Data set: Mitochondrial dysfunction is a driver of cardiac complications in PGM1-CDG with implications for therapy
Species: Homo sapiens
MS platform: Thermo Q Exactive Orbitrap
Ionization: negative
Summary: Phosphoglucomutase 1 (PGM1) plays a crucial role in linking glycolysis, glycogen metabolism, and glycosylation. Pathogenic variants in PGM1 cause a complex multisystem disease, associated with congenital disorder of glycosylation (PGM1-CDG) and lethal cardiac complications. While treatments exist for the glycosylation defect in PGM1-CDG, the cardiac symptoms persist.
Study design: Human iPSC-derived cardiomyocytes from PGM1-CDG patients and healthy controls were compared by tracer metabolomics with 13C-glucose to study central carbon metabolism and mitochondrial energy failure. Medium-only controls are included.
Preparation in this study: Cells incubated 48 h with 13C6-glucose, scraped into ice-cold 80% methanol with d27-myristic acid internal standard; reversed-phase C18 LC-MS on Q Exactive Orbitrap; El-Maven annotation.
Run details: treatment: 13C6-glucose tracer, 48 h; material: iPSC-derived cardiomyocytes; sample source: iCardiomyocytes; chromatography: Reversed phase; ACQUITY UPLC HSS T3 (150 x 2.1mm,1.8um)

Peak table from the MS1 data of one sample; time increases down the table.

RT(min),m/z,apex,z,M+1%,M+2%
24.31,128.950,1.1e6,-,-,-
24.31,439.317,6.1e5,-,-,-
24.31,170.115,4.6e5,-,-,-
24.31,481.292,4.4e5,-,-,-
24.32,128.108,6.6e6,-,-,-
24.32,126.129,2.6e6,-,-,-
24.32,324.121,1.4e6,-,-,-
24.32,495.344,1.1e6,-,-,-
24.32,566.454,9.4e5,1,44,-
24.32,493.328,8.5e5,-,-,-
24.32,557.283,5.9e5,-,-,-
24.32,497.323,5.0e5,-,-,-
24.32,513.319,4.7e5,-,-,-
24.32,346.103,4.3e5,-,-,-
24.33,470.332,6.3e5,-,-,-
24.33,77.674,5.5e5,-,-,-
24.33,436.318,5.2e5,-,-,-
24.33,509.324,4.9e5,-,-,-
24.34,132.923,4.6e6,-,-,-
24.34,182.155,3.4e6,1,14,-
24.34,326.069,2.5e6,-,-,-
24.34,225.157,1.5e6,-,-,-
24.34,284.150,1.1e6,-,-,-
24.34,284.103,6.6e5,-,-,-
24.34,264.118,4.4e5,-,-,-
24.35,128.108,7.0e6,1,9,-
24.35,227.142,5.4e6,1,14,-
24.35,725.415,1.6e6,1,31,-
24.35,380.077,8.9e5,-,-,-
24.35,521.324,8.8e5,1,33,-
24.36,437.222,2.4e6,-,-,-
24.36,453.279,1.1e6,-,-,-
24.36,510.392,1.0e6,1,40,-
24.36,429.260,5.6e5,-,-,-
24.37,467.313,2.1e6,1,39,-
24.37,210.144,1.7e6,-,-,-
24.37,226.234,9.6e5,-,-,-
24.37,541.350,8.8e5,1,38,-
24.37,973.540,8.5e5,-,-,-
24.38,724.412,4.0e6,-,-,-
24.38,450.235,6.9e5,-,-,-
24.39,225.684,5.7e5,2,35,-
24.39,628.283,4.3e5,-,-,-
24.40,226.139,1.1e7,-,-,-
24.40,229.152,1.3e6,-,-,-
24.40,224.175,5.4e5,-,-,-
24.40,228.140,5.4e5,-,-,-
24.40,336.142,4.7e5,-,-,-
24.41,258.171,1.6e6,-,-,-
24.41,524.371,5.8e5,1,48,-
24.41,226.608,5.1e5,-,-,-
24.42,126.129,2.3e6,-,-,-
24.42,227.138,1.5e6,-,-,-
24.42,246.126,7.8e5,-,-,-
24.42,421.307,5.8e5,-,-,-
24.43,226.110,9.3e5,-,-,-
24.43,226.182,6.4e5,-,-,-
24.43,210.140,5.8e5,-,-,-
24.44,226.116,4.7e5,-,-,-
24.45,258.134,5.1e6,-,-,-
24.45,200.129,3.2e6,-,-,-
24.45,508.348,4.8e5,-,-,-
24.46,227.142,4.7e6,-,-,-
24.46,226.155,1.0e6,-,-,-
24.46,124.040,7.0e5,-,-,-
24.46,225.159,6.0e5,-,-,-
24.47,212.157,3.1e6,1,7,-
24.47,437.222,1.4e6,-,-,-
24.47,210.138,4.9e5,-,-,-
24.48,226.151,6.0e6,1,15,-
24.48,210.145,3.1e6,-,-,-
24.48,210.155,2.6e6,-,-,-
24.48,294.132,1.1e6,-,-,-
24.48,210.142,7.8e5,-,-,-
24.48,243.123,4.7e5,-,-,-
24.49,259.138,7.3e5,-,-,-
24.49,386.254,6.3e5,-,-,-
24.49,209.265,4.6e5,-,-,-
24.50,141.017,1.3e7,-,-,-
24.50,240.160,9.6e6,-,-,-
24.50,201.132,4.3e5,-,-,-
24.50,211.147,1.4e6,-,-,-
24.51,132.943,8.5e5,-,-,-
24.51,98.939,6.0e5,-,-,-
24.51,468.308,5.9e5,-,-,-
24.52,226.181,7.2e5,-,-,-
24.53,301.176,4.8e5,-,-,-
24.54,226.151,3.8e6,-,-,-
24.54,99.009,4.3e5,-,-,-
24.55,210.155,3.4e6,-,-,-
24.55,292.152,8.8e5,-,-,-
24.55,252.124,5.3e5,-,-,-
24.56,390.150,1.2e6,-,-,-
24.56,211.040,4.4e5,-,-,-
24.57,338.269,6.3e5,-,-,-
24.57,351.264,4.4e5,-,-,-
24.58,226.151,2.9e6,-,-,-
24.59,302.197,1.8e6,1,21,-
24.59,124.040,6.1e5,-,-,-
24.61,210.145,2.1e6,-,-,-
